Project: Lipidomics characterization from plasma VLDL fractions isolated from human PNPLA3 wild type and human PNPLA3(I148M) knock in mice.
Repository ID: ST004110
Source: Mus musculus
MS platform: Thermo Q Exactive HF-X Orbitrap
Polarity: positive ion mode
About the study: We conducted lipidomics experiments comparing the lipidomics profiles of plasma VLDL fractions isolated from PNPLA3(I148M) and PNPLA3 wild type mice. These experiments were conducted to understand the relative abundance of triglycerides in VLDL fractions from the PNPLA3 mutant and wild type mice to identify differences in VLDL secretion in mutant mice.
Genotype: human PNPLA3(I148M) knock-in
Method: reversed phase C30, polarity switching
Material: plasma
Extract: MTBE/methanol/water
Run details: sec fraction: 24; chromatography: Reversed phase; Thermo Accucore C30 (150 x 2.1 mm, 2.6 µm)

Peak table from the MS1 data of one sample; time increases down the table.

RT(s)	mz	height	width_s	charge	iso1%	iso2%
766	315.1223	1.9e5	9	-	-	-
766	242.0347	1.8e5	27	-	-	-
767	651.5670	3.9e5	17	-	-	-
767	896.6093	3.0e5	7	-	-	-
767	944.6811	2.0e5	4	-	-	-
767	716.5533	1.5e5	34	-	-	-
767	758.6966	6.0e5	6	-	-	-
767	848.5396	5.3e5	9	1	79	-
767	916.5283	4.3e5	11	-	-	-
767	758.7212	3.9e5	11	-	-	-
767	224.9320	2.4e5	7	-	-	-
767	843.5273	2.2e5	5	-	-	-
767	265.0907	1.8e5	6	-	-	-
768	777.5440	6.2e5	11	2	95	-
768	758.9429	4.4e5	6	-	-	-
768	760.6591	4.4e5	11	-	-	-
768	706.5939	4.3e5	11	-	-	-
768	243.1453	2.6e5	294	-	-	-
768	703.5770	2.0e5	8	-	-	-
769	224.9261	2.9e5	6	-	-	-
769	770.6905	2.2e5	21	-	-	-
769	577.5676	1.8e5	15	-	-	-
769	246.1206	1.7e5	21	-	-	-
770	761.6882	2.7e5	11	-	-	-
770	275.1235	1.8e5	19	-	-	-
770	339.3450	1.5e5	18	-	-	-
771	726.6114	3.2e5	5	-	-	-
771	333.2997	2.9e5	18	-	-	-
771	276.1068	2.1e5	16	-	-	-
771	778.5546	2.0e5	13	-	-	-
771	339.1389	1.8e5	18	-	-	-
771	637.6249	1.8e5	16	-	-	-
772	311.1825	2.3e5	18	-	-	-
772	453.3251	2.3e5	9	-	-	-
772	550.5389	1.9e5	13	-	-	-
772	344.1761	1.9e5	17	-	-	-
772	815.7178	1.8e5	10	-	-	-
773	743.6778	3.1e5	11	-	-	-
773	252.1447	2.0e5	15	-	-	-
773	601.4720	2.0e5	7	-	-	-
